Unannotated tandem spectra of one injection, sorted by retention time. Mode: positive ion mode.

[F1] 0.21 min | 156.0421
{"ions": [[53.981, 31], [72.937, 425], [73.938, 48], [74.097, 81], [79.966, 35], [90.948, 68], [113.964, 598], [115.964, 73], [116.002, 55], [118.933, 42], [130.063, 71], [131.974, 88], [132.958, 50], [134.012, 68], [142.967, 46], [156.042, 999]]}

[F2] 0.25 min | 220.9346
{"ions": [[80.948, 570], [82.945, 46], [87.977, 203], [90.977, 746], [98.976, 63], [104.992, 595], [116.986, 39], [133.037, 203], [146.069, 132], [159.051, 297], [160.085, 67], [162.050, 55], [162.929, 58], [177.061, 999], [178.065, 56], [180.940, 55], [203.038, 81]]}

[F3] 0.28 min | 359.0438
{"ions": [[62.982, 83], [80.948, 25], [132.003, 81], [134.019, 38], [138.053, 41], [146.019, 46], [160.034, 26], [175.045, 17], [178.009, 16], [189.061, 18], [199.990, 178], [204.024, 137], [226.007, 35], [255.033, 83], [257.048, 77], [269.048, 500], [270.051, 25], [271.063, 20], [283.028, 16], [287.058, 188], [301.038, 120], [313.037, 20], [315.053, 41], [359.044, 999]]}

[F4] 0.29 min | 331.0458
{"ions": [[56.965, 401], [72.960, 63], [80.948, 125], [125.107, 107], [128.001, 64], [130.018, 55], [142.018, 100], [144.033, 75], [156.033, 53], [164.023, 126], [172.028, 66], [181.064, 70], [197.060, 61], [199.075, 247], [200.023, 77], [201.055, 87], [217.086, 113], [219.065, 58], [225.055, 687], [231.065, 74], [243.065, 717], [251.033, 65], [261.075, 150], [269.044, 397], [287.054, 999], [288.057, 56], [305.065, 285], [331.047, 539]]}

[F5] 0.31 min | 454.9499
{"ions": [[60.970, 48], [80.948, 706], [131.923, 60], [165.864, 60], [287.054, 67], [331.045, 350], [396.990, 999], [409.327, 63], [444.429, 63], [450.437, 66]]}

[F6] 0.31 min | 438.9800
{"ions": [[51.915, 53], [61.953, 57], [71.029, 56], [83.908, 63], [96.922, 91], [109.004, 60], [200.819, 69], [297.674, 72], [314.359, 64], [381.023, 159], [403.007, 999], [404.012, 103]]}

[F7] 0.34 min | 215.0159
{"ions": [[56.965, 68], [80.948, 953], [84.960, 404], [102.970, 67], [118.039, 41], [135.053, 43], [136.930, 44], [142.948, 50], [146.996, 50], [154.942, 49], [165.008, 71], [167.018, 69], [172.952, 162], [176.939, 44], [184.999, 48], [203.010, 406], [204.933, 59], [212.015, 218], [215.016, 999]]}

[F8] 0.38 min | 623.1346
{"ions": [[199.076, 37], [225.055, 160], [243.065, 170], [269.044, 142], [287.054, 390], [305.065, 132], [331.044, 999], [332.048, 41]]}

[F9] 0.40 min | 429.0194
{"ions": [[56.965, 40], [136.062, 366], [181.064, 31], [199.075, 34], [225.054, 223], [243.064, 224], [269.044, 64], [287.055, 469], [305.064, 194], [331.044, 999]]}

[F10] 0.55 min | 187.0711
{"ions": [[56.965, 69], [98.060, 21], [130.034, 46], [130.050, 21], [139.039, 237], [141.102, 20], [148.044, 62], [152.029, 74], [161.034, 20], [166.026, 117], [175.031, 548], [176.034, 21], [187.071, 999]]}

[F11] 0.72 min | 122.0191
{"ions": [[60.987, 12], [66.990, 12], [67.941, 12], [72.937, 188], [78.997, 17], [81.070, 12], [90.948, 86], [97.008, 259], [99.003, 65], [104.008, 16], [113.964, 23], [116.966, 20], [122.019, 999]]}

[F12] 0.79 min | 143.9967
{"ions": [[84.960, 999], [97.008, 58], [98.096, 32], [102.970, 198], [120.023, 276], [120.981, 32], [121.966, 54], [122.019, 556]]}

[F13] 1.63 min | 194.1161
{"ions": [[58.066, 146], [107.049, 27], [135.044, 596], [136.047, 25], [194.117, 999]]}

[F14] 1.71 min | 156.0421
{"ions": [[51.039, 49], [72.937, 505], [74.097, 140], [90.948, 249], [113.963, 630], [114.966, 66], [115.964, 81], [131.974, 352], [156.042, 999]]}

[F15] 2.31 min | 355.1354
{"ions": [[190.123, 357], [191.126, 97], [239.944, 57], [355.136, 999]]}

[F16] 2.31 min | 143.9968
{"ions": [[62.929, 42], [84.960, 999], [97.008, 121], [102.970, 185], [120.024, 297], [120.981, 77], [121.966, 308], [122.019, 542]]}

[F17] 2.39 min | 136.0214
{"ions": [[126.899, 30], [136.021, 999]]}

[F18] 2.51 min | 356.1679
{"ions": [[75.209, 25], [75.739, 23], [80.712, 28], [84.135, 31], [104.239, 25], [116.670, 28], [125.297, 31], [129.573, 28], [288.638, 32], [356.168, 999]]}

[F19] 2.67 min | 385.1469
{"ions": [[52.915, 32], [72.001, 30], [84.026, 31], [102.091, 133], [146.001, 34], [220.132, 52], [385.147, 999]]}

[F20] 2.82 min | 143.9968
{"ions": [[62.929, 82], [84.960, 999], [97.008, 131], [102.970, 217], [103.956, 40], [120.024, 377], [120.981, 86], [121.966, 430], [122.019, 718]]}

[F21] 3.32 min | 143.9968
{"ions": [[62.929, 37], [79.018, 37], [84.960, 999], [97.008, 124], [102.970, 194], [103.955, 76], [120.023, 231], [120.981, 84], [121.966, 447], [122.019, 717]]}

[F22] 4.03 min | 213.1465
{"ions": [[80.072, 66], [88.075, 111], [131.930, 78], [149.940, 114], [213.144, 999]]}

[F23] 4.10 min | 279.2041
{"ions": [[80.948, 134], [101.033, 19], [177.063, 20], [279.204, 999]]}

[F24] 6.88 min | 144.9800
{"ions": [[62.929, 191], [103.955, 140], [121.966, 999]]}

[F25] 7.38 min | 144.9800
{"ions": [[62.929, 198], [103.955, 132], [121.966, 999]]}

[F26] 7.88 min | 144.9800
{"ions": [[62.929, 197], [103.955, 146], [121.966, 999], [144.982, 31]]}

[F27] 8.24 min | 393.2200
{"ions": [[227.936, 64], [307.134, 80], [309.150, 115], [311.165, 162], [329.176, 999], [330.180, 83], [338.168, 55], [347.188, 402], [375.810, 52]]}

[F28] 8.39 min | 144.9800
{"ions": [[62.929, 187], [103.955, 149], [121.966, 999], [144.982, 31]]}

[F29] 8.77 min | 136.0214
{"ions": [[54.034, 10], [94.900, 21], [95.060, 59], [109.076, 169], [136.021, 999]]}

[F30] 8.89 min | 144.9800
{"ions": [[62.929, 199], [103.955, 149], [121.966, 999], [144.982, 31]]}

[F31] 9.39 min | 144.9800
{"ions": [[62.929, 194], [103.956, 122], [121.966, 999]]}

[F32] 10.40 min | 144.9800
{"ions": [[62.930, 166], [103.955, 136], [120.965, 61], [121.966, 999], [144.982, 50]]}

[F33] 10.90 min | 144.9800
{"ions": [[62.929, 223], [103.956, 120], [120.965, 31], [121.966, 999]]}

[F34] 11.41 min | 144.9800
{"ions": [[62.929, 204], [103.956, 148], [121.966, 999]]}

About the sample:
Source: Mus musculus
Mass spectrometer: Q Exactive
Treatment: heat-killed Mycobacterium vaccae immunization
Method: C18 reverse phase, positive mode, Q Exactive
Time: day 64
Setting: normal light:dark cycle
Social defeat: yes
Material: blood plasma
Latitude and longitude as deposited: 40.10 N, 107.25 W
Strain: C57BL/6N
Project: ONR Primary - plasma
